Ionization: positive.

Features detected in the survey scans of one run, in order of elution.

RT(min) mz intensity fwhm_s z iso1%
15.10 113.519 1.5e1 8 - -
15.10 637.320 1.2e1 4 - -
15.11 447.262 2.8e1 6 - -
15.11 215.887 1.0e1 6 - -
15.11 188.977 1.0e1 4 - -
15.11 131.535 6.3e0 5 - -
15.12 620.621 2.0e1 8 - -
15.13 494.483 2.0e1 5 3 75
15.13 158.971 1.3e1 5 - -
15.13 700.698 1.0e1 5 - -
15.13 126.966 9.1e0 4 - -
15.13 684.632 6.1e0 7 - -
15.14 241.891 2.4e1 6 - -
15.14 112.086 1.4e1 9 - -
15.14 589.550 1.1e1 4 - -
15.14 413.287 1.1e1 3 - -
15.14 677.655 1.0e1 4 - -
15.14 124.964 1.0e1 9 - -
15.14 521.491 9.1e0 7 - -
15.15 564.558 2.4e1 5 - -
15.15 576.557 1.7e1 3 - -
15.15 101.966 1.6e1 4 - -
15.16 117.964 2.8e1 7 - -
15.16 303.897 9.1e0 5 - -
15.16 499.501 5.1e0 5 - -
15.17 513.537 6.1e0 4 - -
15.17 180.003 5.6e0 3 - -
15.17 466.271 5.1e0 5 - -
15.18 554.567 1.9e1 4 - -
15.18 124.969 1.1e1 5 - -
15.19 538.538 2.5e1 4 - -
15.19 536.533 2.3e1 6 - -
15.19 102.509 1.3e1 7 - -
15.19 689.687 7.1e0 4 - -
15.20 524.523 2.7e1 5 - -
15.20 510.527 1.9e1 4 - -
15.20 635.626 1.8e1 4 - -
15.20 541.216 1.4e1 4 - -
15.20 675.665 9.1e0 5 - -
15.20 127.974 4.1e0 4 - -
15.20 592.579 2.4e1 7 - -
15.20 102.132 1.6e1 6 - -
15.20 137.969 1.4e1 5 - -
15.20 291.901 9.1e0 6 - -
15.20 136.028 7.1e0 4 - -
15.21 110.019 2.7e1 13 - -
15.21 534.507 2.1e1 5 - -
15.21 548.522 2.1e1 6 - -
15.21 646.632 2.1e1 9 - -
15.21 546.514 2.0e1 2 - -
15.21 149.026 1.2e1 7 - -
15.21 565.542 1.1e1 4 - -
15.21 528.548 1.0e1 4 - -
15.21 111.125 8.1e0 4 - -
15.22 507.273 2.7e1 6 - -
15.22 465.261 1.7e1 5 - -
15.22 484.490 1.7e1 4 - -
15.22 609.605 1.5e1 5 - -
15.22 156.987 1.4e1 4 - -
15.22 449.272 8.1e0 5 - -
15.23 483.494 6.1e0 6 - -
15.24 552.559 2.5e1 7 - -
15.24 620.621 1.8e1 3 - -
15.24 616.593 1.8e1 8 - -
15.24 147.963 9.1e0 3 - -
15.24 575.541 8.9e0 5 - -
15.25 165.992 3.8e1 4 - -
15.25 550.550 2.6e1 3 - -
15.25 496.497 2.3e1 4 - -
15.25 632.607 1.9e1 6 - -
15.25 634.621 1.9e1 3 - -
15.25 606.609 1.8e1 7 - -
15.25 624.648 1.3e1 5 - -
15.25 636.665 2.0e1 7 - -
15.25 532.486 1.4e1 5 - -
15.26 101.966 1.2e1 7 - -
15.27 524.530 3.6e1 7 - -
15.27 494.471 1.7e1 4 - -
15.27 447.242 1.2e1 5 - -
15.27 518.462 1.0e1 5 - -
15.27 525.523 9.1e0 5 - -
15.27 561.519 9.1e0 4 - -
15.28 538.542 3.2e1 4 - -
15.28 582.586 2.2e1 8 - -
15.28 510.517 1.9e1 3 - -
15.28 304.898 9.1e0 3 - -
15.29 522.523 2.2e1 5 - -
15.29 593.267 2.0e1 5 - -
15.29 541.547 1.5e1 3 - -
15.29 343.815 8.1e0 7 - -
15.30 594.291 1.4e1 3 - -
15.31 145.955 3.3e1 4 - -
15.31 563.534 1.5e1 3 - -
15.31 182.200 1.2e1 3 - -
15.31 246.884 8.6e0 3 - -
15.31 720.767 6.1e0 4 - -
15.31 729.699 4.1e0 5 - -
15.32 165.996 3.3e1 4 - -
15.32 552.548 2.7e1 6 - -
15.32 546.506 1.7e1 6 - -
